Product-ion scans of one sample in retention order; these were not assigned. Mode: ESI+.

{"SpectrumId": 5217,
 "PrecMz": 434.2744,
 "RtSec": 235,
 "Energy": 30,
 "data": [[74.0965,71],[88.1120,100],[97.0651,69],[165.8695,37]]}

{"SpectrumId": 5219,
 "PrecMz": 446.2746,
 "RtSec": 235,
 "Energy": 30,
 "data": [[68.9572,34],[69.0698,36],[72.8783,30],[88.1120,100],[97.0649,34],[114.9586,30],[115.0751,64],[271.8359,33],[312.2972,36],[443.0288,37]]}

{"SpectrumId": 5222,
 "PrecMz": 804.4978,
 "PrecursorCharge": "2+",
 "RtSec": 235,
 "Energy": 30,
 "data": [[166.1593,13],[184.0732,100],[202.1072,14],[216.1224,70],[285.1828,10],[298.2010,15],[555.3459,15],[555.8483,10],[696.9368,13],[697.4362,9],[804.4988,63],[1026.6113,12],[1309.8037,17],[1310.7927,14]]}

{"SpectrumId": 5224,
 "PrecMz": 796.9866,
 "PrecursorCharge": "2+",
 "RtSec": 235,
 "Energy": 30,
 "data": [[166.1596,9],[184.0731,100],[185.0779,8],[202.1071,17],[216.1235,29],[246.1336,23],[284.6836,10],[285.1829,10],[298.2014,9],[328.2125,12],[391.7435,10],[485.2841,10],[548.3411,12],[796.9868,45]]}

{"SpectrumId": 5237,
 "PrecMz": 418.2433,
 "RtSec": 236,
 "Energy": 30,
 "data": [[59.0599,38],[88.1120,100],[97.0651,43],[99.0436,55],[121.1011,42],[125.0710,42],[191.8532,39]]}

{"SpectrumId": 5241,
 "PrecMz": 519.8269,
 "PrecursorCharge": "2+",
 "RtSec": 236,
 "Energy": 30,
 "data": [[112.0866,94],[123.1175,98],[137.0581,100],[145.7597,97],[153.0902,79],[203.1559,97],[915.8746,91]]}

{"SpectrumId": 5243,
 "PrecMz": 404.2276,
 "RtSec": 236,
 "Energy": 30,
 "data": [[88.1121,100],[93.2871,38],[109.7632,35],[112.5400,37],[130.9990,42],[324.1239,37]]}

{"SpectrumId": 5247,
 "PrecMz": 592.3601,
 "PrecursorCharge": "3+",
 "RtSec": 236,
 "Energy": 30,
 "data": [[184.0727,100],[184.1341,15],[184.1706,15],[202.1074,27],[216.1237,36],[284.6824,16],[325.7223,15],[375.7666,16],[413.7560,26],[439.3431,38],[451.3401,36],[485.2823,15],[498.3276,18],[521.6793,22]]}

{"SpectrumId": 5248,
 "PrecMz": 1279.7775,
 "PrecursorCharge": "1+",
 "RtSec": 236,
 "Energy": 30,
 "data": [[216.1226,100],[517.0257,66],[569.9014,63],[721.1473,63],[822.0461,52]]}

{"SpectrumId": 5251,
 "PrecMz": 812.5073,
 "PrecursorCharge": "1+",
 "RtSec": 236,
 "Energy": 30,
 "data": [[86.0964,5],[124.9995,2],[184.0520,4],[184.0731,100],[203.0367,2],[203.0586,2],[243.0545,2],[403.9026,2],[593.7332,2],[695.6912,2],[703.4142,2],[812.5164,3]]}

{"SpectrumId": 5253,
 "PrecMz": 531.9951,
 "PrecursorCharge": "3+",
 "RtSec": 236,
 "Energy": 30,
 "data": [[279.4607,87],[452.7562,83],[555.5742,74],[590.0692,97],[669.3297,72],[819.0770,100],[1215.8831,86],[1291.4529,85]]}

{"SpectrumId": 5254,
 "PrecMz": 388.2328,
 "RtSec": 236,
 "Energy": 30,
 "data": [[50.0149,20],[59.0604,28],[88.1121,100]]}

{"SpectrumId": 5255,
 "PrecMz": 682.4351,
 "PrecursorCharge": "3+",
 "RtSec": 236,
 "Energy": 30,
 "data": [[165.2339,18],[184.0740,51],[184.1697,37],[202.1074,22],[213.3015,18],[476.3151,29],[499.3414,18],[548.3412,21],[548.8359,33],[623.3352,29],[649.4036,28],[682.4333,100],[728.7764,20],[1325.1295,18]]}

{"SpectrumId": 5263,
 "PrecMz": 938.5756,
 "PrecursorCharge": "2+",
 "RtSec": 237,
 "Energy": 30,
 "data": [[166.1593,19],[184.0733,29],[184.1695,48],[202.1077,33],[216.1227,68],[285.1814,20],[298.2018,22],[360.1654,14],[385.2684,12],[499.3006,12],[589.8827,12],[689.9269,12],[832.0109,14],[938.5779,100]]}

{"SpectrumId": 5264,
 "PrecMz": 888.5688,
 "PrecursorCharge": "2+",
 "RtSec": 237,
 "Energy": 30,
 "data": [[166.1595,5],[184.0731,100],[184.1695,24],[185.0766,6],[202.1079,7],[216.1229,21],[260.1499,6],[285.1816,6],[298.2006,6],[302.1963,5],[697.4304,6],[738.4805,5],[888.5705,54],[1478.9399,5]]}

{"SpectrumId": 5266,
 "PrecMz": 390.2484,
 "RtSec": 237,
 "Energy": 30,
 "data": [[53.9871,41],[74.0966,49],[88.1122,81],[111.1168,69],[115.0740,44],[149.0233,100],[169.0853,45],[184.0743,85],[369.2147,39]]}

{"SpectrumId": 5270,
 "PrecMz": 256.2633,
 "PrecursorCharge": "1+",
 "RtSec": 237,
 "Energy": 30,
 "data": [[70.2856,6],[178.7862,8],[191.3370,6],[256.2635,100]]}

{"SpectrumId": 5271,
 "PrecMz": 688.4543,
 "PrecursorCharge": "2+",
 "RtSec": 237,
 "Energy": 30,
 "data": [[143.0448,2],[144.1025,6],[177.1114,3],[184.0730,100],[185.0767,5],[538.3666,3],[547.3983,3],[688.4509,9],[697.5885,3]]}

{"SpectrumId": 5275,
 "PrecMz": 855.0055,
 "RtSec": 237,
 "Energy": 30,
 "data": [[123.1166,12],[166.1592,4],[184.0731,100],[185.0767,6],[202.1070,9],[216.1226,23],[217.1265,4],[285.1815,7],[298.2005,6],[299.2029,2],[346.1501,3],[360.1657,3],[499.3000,3],[855.0065,3]]}

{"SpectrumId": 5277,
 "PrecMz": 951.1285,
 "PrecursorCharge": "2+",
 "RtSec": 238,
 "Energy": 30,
 "data": [[166.1589,8],[184.0728,9],[184.1695,8],[202.1062,13],[284.1849,8],[385.2689,16],[659.4467,9],[759.4901,8],[759.9957,13],[801.0353,9],[951.1293,100],[1434.9093,8],[1718.0686,11],[1719.0883,15]]}

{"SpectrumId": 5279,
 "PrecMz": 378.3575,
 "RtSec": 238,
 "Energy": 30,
 "data": [[53.9883,59],[55.8920,67],[55.9824,53],[57.0336,100],[59.0603,59],[99.0440,99],[101.0590,65],[113.0594,84],[141.0913,77],[154.0934,66],[246.9669,67]]}

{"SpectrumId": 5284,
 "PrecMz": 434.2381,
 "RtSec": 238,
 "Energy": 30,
 "data": [[88.1122,100],[113.0600,31],[130.8243,27],[168.8896,31]]}

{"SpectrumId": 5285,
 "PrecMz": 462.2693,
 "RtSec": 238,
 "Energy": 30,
 "data": [[59.0606,49],[88.1119,100],[102.1282,39],[144.1014,41],[170.1866,35],[184.0749,35],[194.1750,36],[251.1592,38]]}

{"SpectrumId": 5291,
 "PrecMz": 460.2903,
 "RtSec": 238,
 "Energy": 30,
 "data": [[88.1120,100],[97.0648,37],[103.9240,36],[119.0856,88],[195.1374,75],[273.9316,35]]}

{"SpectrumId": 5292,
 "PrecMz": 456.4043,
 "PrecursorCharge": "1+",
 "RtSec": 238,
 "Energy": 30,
 "data": [[59.0603,87],[75.8719,52],[80.0218,52],[88.1122,100],[124.0476,52],[410.9323,58]]}

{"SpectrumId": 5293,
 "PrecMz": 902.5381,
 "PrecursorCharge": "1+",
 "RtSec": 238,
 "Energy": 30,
 "data": [[117.8777,2],[184.0730,100],[185.0770,3],[316.8382,2],[502.1398,2],[701.0804,2],[779.4170,2],[902.5359,2]]}

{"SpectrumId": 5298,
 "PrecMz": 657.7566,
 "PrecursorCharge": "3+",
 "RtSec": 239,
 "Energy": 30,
 "data": [[166.1591,16],[202.1071,55],[216.1228,61],[284.1863,28],[312.7145,60],[313.2168,20],[341.2449,27],[353.7522,17],[485.2870,28],[586.3836,18],[586.7220,22],[657.7572,100],[824.5248,17],[838.0298,20]]}

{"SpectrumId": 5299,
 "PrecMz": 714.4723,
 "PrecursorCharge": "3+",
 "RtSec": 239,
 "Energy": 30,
 "data": [[166.1588,7],[184.0732,100],[184.1696,9],[202.1076,13],[285.1819,8],[312.7142,10],[325.7224,6],[341.2437,9],[454.3024,8],[476.3180,7],[485.2852,7],[595.8945,7],[628.7533,6],[714.4736,93]]}

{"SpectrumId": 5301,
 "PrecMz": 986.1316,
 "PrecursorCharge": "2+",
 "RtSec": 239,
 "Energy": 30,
 "data": [[166.1590,47],[202.1068,31],[216.1227,47],[284.1850,15],[285.1811,24],[298.2014,35],[312.7148,17],[341.2426,18],[423.3214,24],[454.3019,15],[485.2865,18],[857.5497,17],[986.1329,100],[987.6442,17]]}

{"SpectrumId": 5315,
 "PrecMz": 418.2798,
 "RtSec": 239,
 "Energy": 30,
 "data": [[59.0602,67],[88.1119,100],[97.0645,46],[102.1282,48]]}

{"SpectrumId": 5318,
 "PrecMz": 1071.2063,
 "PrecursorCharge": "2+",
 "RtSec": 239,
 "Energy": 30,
 "data": [[166.1587,14],[184.1696,23],[202.1075,8],[285.1811,10],[341.2433,19],[385.2690,9],[423.3213,7],[624.4321,6],[879.5694,7],[901.5914,8],[920.6124,10],[1033.7014,7],[1034.7084,12],[1071.2072,100]]}

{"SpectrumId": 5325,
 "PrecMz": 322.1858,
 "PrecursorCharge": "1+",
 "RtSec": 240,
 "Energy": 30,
 "data": [[65.8712,92],[67.0545,85],[79.0539,89],[99.0437,100],[110.5042,84],[123.2727,93],[191.4639,85]]}

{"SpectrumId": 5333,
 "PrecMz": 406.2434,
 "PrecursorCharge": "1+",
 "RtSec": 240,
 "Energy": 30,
 "data": [[59.0604,68],[73.1512,54],[88.1119,100],[130.6974,64],[272.5437,56],[316.9926,53]]}

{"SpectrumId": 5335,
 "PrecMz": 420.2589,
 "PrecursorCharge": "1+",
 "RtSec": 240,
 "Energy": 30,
 "data": [[57.3526,71],[65.2484,67],[74.7222,82],[88.1114,70],[97.0653,72],[184.0727,100],[238.7063,70]]}

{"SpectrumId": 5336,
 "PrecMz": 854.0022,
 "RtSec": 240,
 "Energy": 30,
 "data": [[123.1164,8],[159.0649,4],[166.1586,4],[184.0731,100],[185.0765,6],[202.1066,6],[216.1229,12],[284.1849,2],[285.1811,5],[298.2010,2],[360.1660,7],[367.2600,2],[485.2846,3],[853.9995,4]]}

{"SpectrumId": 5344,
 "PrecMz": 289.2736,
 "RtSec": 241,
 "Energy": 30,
 "data": [[54.7138,51],[88.3951,53],[106.0860,81],[169.0863,100],[184.7668,50],[207.3618,64]]}

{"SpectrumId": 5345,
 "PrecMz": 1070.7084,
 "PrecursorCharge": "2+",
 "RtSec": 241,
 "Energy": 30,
 "data": [[166.1591,24],[184.1700,24],[202.1077,11],[285.1833,10],[341.2420,13],[423.3214,11],[658.9428,12],[801.0406,12],[879.0685,11],[901.0851,12],[920.6050,10],[1033.7078,10],[1034.7089,49],[1070.7148,100]]}

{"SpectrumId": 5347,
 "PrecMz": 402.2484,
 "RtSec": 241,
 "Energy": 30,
 "data": [[59.0604,56],[88.1121,100],[102.1282,98],[184.0741,63],[230.0289,49]]}

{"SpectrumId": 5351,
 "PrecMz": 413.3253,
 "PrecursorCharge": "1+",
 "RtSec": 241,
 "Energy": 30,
 "data": [[57.0339,28],[59.0604,43],[72.0337,28],[75.0440,41],[81.9629,25],[88.1126,39],[215.8417,28],[413.3217,100]]}

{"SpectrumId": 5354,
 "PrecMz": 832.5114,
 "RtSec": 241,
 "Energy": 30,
 "data": [[104.1070,1],[124.9996,2],[178.0489,1],[184.0731,100],[185.0768,3],[262.2346,1],[327.2893,1],[649.4456,3],[744.4465,5]]}

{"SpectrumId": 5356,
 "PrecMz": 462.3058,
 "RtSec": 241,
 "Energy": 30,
 "data": [[60.0803,36],[88.1120,100],[102.1274,60],[123.0798,39],[202.9447,33]]}

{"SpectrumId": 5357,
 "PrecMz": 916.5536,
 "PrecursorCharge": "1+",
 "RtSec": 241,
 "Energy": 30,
 "data": [[121.0238,2],[184.0730,100],[185.0775,3],[202.1085,4],[749.6080,2],[899.4921,3]]}

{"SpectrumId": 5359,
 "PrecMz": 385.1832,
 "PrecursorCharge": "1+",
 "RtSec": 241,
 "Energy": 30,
 "data": [[78.9800,78],[97.0648,100],[109.0645,82],[123.0420,91],[239.1194,87],[255.1184,96]]}

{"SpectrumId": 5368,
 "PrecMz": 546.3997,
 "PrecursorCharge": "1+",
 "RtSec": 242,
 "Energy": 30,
 "data": [[65.8919,34],[88.1119,93],[104.1068,100],[137.1238,34],[159.0650,39],[204.1769,37],[221.2429,38],[292.9622,39],[445.2743,53],[487.2820,94]]}

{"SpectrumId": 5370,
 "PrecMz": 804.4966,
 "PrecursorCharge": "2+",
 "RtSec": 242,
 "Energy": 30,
 "data": [[159.0659,7],[166.1592,8],[184.0732,100],[202.1080,10],[216.1230,31],[285.1815,7],[298.2029,10],[555.3469,6],[696.9365,9],[697.4316,8],[743.4380,5],[804.4946,38],[1027.5966,7],[1309.7939,6]]}

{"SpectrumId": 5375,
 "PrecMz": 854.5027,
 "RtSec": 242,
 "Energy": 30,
 "data": [[123.1167,8],[124.9995,2],[159.0651,3],[166.1588,3],[184.0732,100],[185.0765,4],[186.0784,2],[202.1079,5],[216.1225,7],[284.1851,3],[285.1809,4],[298.2012,2],[360.1648,5],[485.2816,2]]}

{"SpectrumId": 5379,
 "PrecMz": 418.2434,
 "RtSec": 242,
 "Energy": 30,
 "data": [[88.1119,100],[99.0438,60],[102.1273,56],[121.1008,27],[286.8041,28]]}

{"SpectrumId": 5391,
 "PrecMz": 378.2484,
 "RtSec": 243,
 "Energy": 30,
 "data": [[57.0335,89],[97.0645,86],[99.0440,100],[184.0733,41],[346.9055,36]]}

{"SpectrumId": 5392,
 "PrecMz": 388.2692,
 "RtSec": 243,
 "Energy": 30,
 "data": [[50.7993,18],[54.2643,19],[59.0602,23],[67.2467,18],[67.5303,18],[72.9450,17],[88.1121,100],[119.7902,18],[136.6536,20]]}

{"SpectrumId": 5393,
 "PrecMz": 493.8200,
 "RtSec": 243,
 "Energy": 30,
 "data": [[55.0220,52],[58.0619,56],[59.0603,79],[91.0128,52],[117.9497,57],[123.1170,100],[153.8867,52],[202.1063,64],[353.3042,71],[426.6632,59]]}

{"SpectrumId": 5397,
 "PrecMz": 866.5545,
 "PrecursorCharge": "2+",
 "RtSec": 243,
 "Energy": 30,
 "data": [[166.1588,11],[184.0731,25],[202.1071,17],[216.1228,44],[285.1810,10],[298.2011,10],[385.2693,12],[499.3005,9],[617.9052,9],[759.4951,9],[866.5554,100],[1434.9106,10],[1548.9386,12],[1549.9442,9]]}

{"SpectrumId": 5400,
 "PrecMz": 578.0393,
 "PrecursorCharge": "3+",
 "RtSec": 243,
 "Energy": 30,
 "data": [[202.1069,43],[216.1226,65],[284.1860,28],[334.7270,40],[391.7449,21],[485.2845,25],[506.6670,18],[507.0022,16],[567.3660,16],[578.0394,100],[717.9628,20],[718.4627,18],[774.9750,20],[775.4758,21]]}

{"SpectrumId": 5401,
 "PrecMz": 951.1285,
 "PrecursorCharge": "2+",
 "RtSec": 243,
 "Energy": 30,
 "data": [[166.1588,12],[184.1694,36],[202.1073,16],[285.1809,10],[385.2686,21],[658.9464,11],[800.5350,14],[801.0345,17],[951.1287,100],[952.6292,13],[1434.9104,11],[1435.9104,10],[1718.0996,13],[1719.0887,15]]}

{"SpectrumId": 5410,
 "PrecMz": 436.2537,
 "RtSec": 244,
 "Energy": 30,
 "data": [[62.9135,100],[74.0964,95],[99.0437,96],[119.1566,91],[380.0316,78]]}

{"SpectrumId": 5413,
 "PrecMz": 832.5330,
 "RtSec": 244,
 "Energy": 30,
 "data": [[142.8663,2],[184.0519,4],[184.0731,100],[185.0768,4],[255.8330,2],[744.4424,2]]}

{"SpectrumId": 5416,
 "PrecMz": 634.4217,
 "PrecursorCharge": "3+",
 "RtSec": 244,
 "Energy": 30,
 "data": [[184.0731,99],[184.1693,16],[202.1071,25],[334.7285,15],[375.7663,21],[476.3174,38],[476.8178,20],[485.2837,15],[634.4185,100],[859.5379,13],[860.0527,19],[860.5494,12],[868.5571,20],[869.5631,13]]}

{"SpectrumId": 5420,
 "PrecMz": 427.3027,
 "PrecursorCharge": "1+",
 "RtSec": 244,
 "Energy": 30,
 "data": [[59.0604,70],[66.7168,51],[73.7952,57],[235.2378,51],[427.3019,100]]}

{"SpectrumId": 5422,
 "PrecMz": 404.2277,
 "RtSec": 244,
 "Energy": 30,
 "data": [[74.0966,53],[88.1121,100],[91.0638,29],[99.0439,36],[310.3794,31],[344.9815,30],[385.9911,31]]}

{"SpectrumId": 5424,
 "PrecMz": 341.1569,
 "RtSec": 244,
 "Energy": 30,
 "data": [[121.1008,43],[142.8542,33],[208.1520,39],[261.1120,39],[341.1566,100]]}

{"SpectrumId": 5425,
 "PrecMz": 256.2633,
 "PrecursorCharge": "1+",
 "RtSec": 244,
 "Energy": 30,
 "data": [[111.0434,13],[181.0826,11],[238.1440,11],[256.2629,100]]}

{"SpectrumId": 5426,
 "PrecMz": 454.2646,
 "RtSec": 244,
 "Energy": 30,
 "data": [[109.1258,100],[288.9035,99]]}

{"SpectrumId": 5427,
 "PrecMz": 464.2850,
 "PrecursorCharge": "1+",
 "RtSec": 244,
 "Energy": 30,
 "data": [[88.1119,100],[97.0645,57],[145.0802,49],[232.1789,55]]}

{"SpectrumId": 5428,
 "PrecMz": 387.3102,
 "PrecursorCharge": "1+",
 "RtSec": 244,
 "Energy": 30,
 "data": [[53.0000,50],[88.1117,100],[160.1446,44],[204.9303,47],[243.2596,45],[246.1213,45],[266.2312,58],[291.8298,46],[354.7198,43],[357.1386,47]]}

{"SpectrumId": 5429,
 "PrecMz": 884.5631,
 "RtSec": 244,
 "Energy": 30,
 "data": [[112.0202,2],[184.0522,4],[184.0731,100],[185.0762,2],[595.3988,2],[701.4814,2],[884.5635,5]]}

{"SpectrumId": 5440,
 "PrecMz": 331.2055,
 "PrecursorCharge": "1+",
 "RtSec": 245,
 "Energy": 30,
 "data": [[62.8932,52],[88.1117,100],[113.6182,47],[211.5404,50],[314.1999,56]]}

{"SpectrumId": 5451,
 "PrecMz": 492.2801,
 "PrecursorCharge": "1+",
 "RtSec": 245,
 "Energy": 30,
 "data": [[53.0125,54],[88.1122,100],[100.0593,46],[128.1289,49],[148.0868,52]]}

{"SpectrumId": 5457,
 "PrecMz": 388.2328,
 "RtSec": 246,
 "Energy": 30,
 "data": [[60.4943,22],[61.6604,22],[83.5801,28],[88.1120,100],[118.6193,27],[148.3620,25],[232.9672,25],[358.3813,22]]}

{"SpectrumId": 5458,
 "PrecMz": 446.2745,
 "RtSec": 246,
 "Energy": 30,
 "data": [[59.0603,60],[88.1119,100],[102.1276,33],[363.0939,33]]}

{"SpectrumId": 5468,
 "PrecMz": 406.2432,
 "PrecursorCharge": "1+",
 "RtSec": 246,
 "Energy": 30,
 "data": [[59.0605,66],[88.1116,100],[184.0742,73],[236.0832,68]]}

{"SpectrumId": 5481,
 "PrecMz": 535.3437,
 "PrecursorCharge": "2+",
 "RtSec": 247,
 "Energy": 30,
 "data": [[120.0571,32],[123.1167,12],[166.1595,14],[184.1705,15],[202.1076,9],[334.7289,12],[366.7618,8],[367.2611,11],[517.3566,100],[517.8564,51],[518.3611,8],[535.3492,13],[868.5485,27],[869.5609,14]]}

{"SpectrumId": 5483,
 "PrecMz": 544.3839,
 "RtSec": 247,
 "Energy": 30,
 "data": [[88.1120,83],[102.0550,100],[159.0654,78],[167.9531,50],[216.1230,52],[345.3413,53]]}

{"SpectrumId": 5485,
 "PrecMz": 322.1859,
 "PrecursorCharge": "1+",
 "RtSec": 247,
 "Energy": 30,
 "data": [[52.7325,86],[56.2658,100],[65.1100,99],[75.1441,85],[84.9846,84],[111.0801,96]]}

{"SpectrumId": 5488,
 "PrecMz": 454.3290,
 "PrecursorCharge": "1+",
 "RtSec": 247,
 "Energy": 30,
 "data": [[57.0698,41],[62.0600,100],[75.0439,68],[88.1118,48]]}

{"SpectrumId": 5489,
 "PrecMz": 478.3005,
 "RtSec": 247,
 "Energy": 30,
 "data": [[88.1117,100],[196.9707,46],[252.0246,43],[306.3187,61]]}

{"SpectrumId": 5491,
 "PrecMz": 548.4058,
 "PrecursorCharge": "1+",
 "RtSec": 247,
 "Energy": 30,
 "data": [[65.9961,29],[88.1119,100],[109.1007,30],[188.0192,26],[447.2865,33]]}

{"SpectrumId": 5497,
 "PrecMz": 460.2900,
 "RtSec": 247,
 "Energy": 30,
 "data": [[73.9444,36],[88.1120,100],[106.0307,30],[119.0850,88],[360.2950,38]]}

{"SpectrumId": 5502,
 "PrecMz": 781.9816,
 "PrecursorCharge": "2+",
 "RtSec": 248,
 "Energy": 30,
 "data": [[184.0731,47],[202.1075,23],[216.1227,100],[285.1817,18],[298.2010,30],[391.7435,19],[485.2863,14],[499.3011,19],[533.3323,24],[574.3707,18],[674.9231,22],[781.9836,78],[982.5791,17],[1265.7607,25]]}

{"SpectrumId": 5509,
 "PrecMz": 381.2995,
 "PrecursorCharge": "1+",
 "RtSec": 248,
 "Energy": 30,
 "data": [[55.0541,35],[69.0698,56],[81.0698,50],[83.0853,73],[95.0854,89],[97.1013,44],[109.1012,68],[111.1158,27],[121.1011,55],[123.0801,28],[123.1167,52],[135.1165,40],[202.1092,26],[381.3019,100]]}

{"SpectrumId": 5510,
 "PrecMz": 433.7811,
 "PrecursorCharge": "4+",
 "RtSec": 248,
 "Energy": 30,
 "data": [[184.0736,41],[193.1389,58],[202.1076,100],[215.2258,27],[218.7977,32],[284.6831,42],[380.5040,41],[380.7527,39],[433.7825,44],[488.5604,36]]}

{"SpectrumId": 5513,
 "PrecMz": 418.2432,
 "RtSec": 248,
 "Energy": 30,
 "data": [[52.3143,51],[88.1121,100],[121.1012,49],[201.5493,47],[324.5385,52],[404.5027,50]]}

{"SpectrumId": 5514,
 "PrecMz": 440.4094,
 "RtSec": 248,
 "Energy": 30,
 "data": [[88.1122,71],[109.1010,52],[109.9984,31],[123.1164,46],[155.0905,33],[159.0654,79],[222.0665,29],[282.0016,30],[283.2680,40],[326.3065,33],[381.3019,37],[440.4152,100]]}

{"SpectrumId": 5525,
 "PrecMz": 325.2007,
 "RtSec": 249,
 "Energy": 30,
 "data": [[62.3566,55],[72.1154,50],[109.1009,100],[145.7909,53],[174.1438,52],[196.8942,69],[312.4561,55]]}

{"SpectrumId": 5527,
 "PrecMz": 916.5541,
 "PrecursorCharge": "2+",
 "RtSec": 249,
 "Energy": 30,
 "data": [[166.1582,4],[184.0730,100],[202.1081,5],[216.1222,3],[284.1861,6],[285.1843,4],[367.2629,3],[598.3036,6],[617.9059,4],[654.6924,3],[916.5606,26]]}

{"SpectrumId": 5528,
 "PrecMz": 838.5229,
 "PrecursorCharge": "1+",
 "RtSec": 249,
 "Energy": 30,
 "data": [[104.1067,2],[124.9994,3],[165.9305,2],[184.0520,4],[184.0730,100],[185.0765,4],[186.0768,2],[275.2207,2],[655.4507,5],[838.5352,4]]}

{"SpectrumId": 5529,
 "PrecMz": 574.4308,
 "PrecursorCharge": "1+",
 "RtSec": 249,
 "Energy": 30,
 "data": [[74.0964,100],[88.1120,29],[181.9955,31],[184.8176,30],[283.7666,31],[433.2000,29]]}

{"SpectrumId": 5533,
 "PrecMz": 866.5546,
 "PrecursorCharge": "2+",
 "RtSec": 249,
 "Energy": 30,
 "data": [[166.1587,13],[184.0730,15],[184.1693,21],[202.1071,15],[216.1227,41],[285.1809,12],[298.2010,12],[385.2694,10],[617.9064,9],[658.9443,9],[715.9600,9],[759.4951,12],[866.5554,100],[1434.9104,10]]}

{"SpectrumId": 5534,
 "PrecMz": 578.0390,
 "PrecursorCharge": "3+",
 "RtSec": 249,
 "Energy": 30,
 "data": [[202.1073,46],[216.1223,55],[284.1850,24],[284.6823,33],[285.1822,16],[334.7274,33],[391.7431,24],[476.3222,15],[485.2862,23],[506.6658,28],[507.0013,33],[578.0400,100],[585.3760,23],[699.4066,16]]}

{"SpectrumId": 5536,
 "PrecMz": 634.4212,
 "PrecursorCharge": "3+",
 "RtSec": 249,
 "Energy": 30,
 "data": [[184.0730,100],[184.1690,10],[202.1072,11],[334.7273,7],[375.7677,12],[376.2688,6],[476.3169,14],[476.8179,11],[485.2874,5],[601.3941,5],[634.4183,54],[859.5496,6],[868.5516,12],[869.5486,6]]}

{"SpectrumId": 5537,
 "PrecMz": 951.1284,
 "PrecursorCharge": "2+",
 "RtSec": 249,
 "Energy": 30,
 "data": [[166.1588,9],[184.1693,34],[202.1073,9],[285.1807,8],[385.2682,14],[617.9070,8],[658.9459,9],[759.4931,9],[800.5303,15],[801.0365,12],[951.1281,100],[1434.9119,10],[1718.1107,8],[1719.0861,8]]}

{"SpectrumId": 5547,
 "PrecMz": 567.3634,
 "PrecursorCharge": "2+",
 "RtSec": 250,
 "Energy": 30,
 "data": [[123.1164,16],[202.1077,29],[284.1858,7],[284.6837,9],[285.1836,9],[325.7220,20],[326.2227,7],[384.7366,8],[425.7738,22],[426.2738,15],[485.2876,12],[526.3238,58],[526.8245,28],[567.3643,100]]}

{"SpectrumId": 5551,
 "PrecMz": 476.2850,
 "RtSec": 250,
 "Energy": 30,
 "data": [[59.0605,29],[87.0984,26],[88.1120,61],[97.0643,34],[102.0913,100],[102.1270,40],[123.1166,82],[202.1074,84],[234.1779,48],[255.2645,32],[284.6841,61],[285.1842,63],[334.7274,50],[412.2723,50]]}

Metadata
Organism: Caenorhabditis elegans
Instrument: Thermo Orbitrap ID-X Tribrid
Medium: NGM plates with OP50, 51 mM NaCl
Material: whole worms (day 1 adults)
Time: day 1 adult
Genotype: osm-8(dr170) mutant
Method: positive mode lipidomics, C18
This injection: sample source: C.Elegans tissue
Dataset: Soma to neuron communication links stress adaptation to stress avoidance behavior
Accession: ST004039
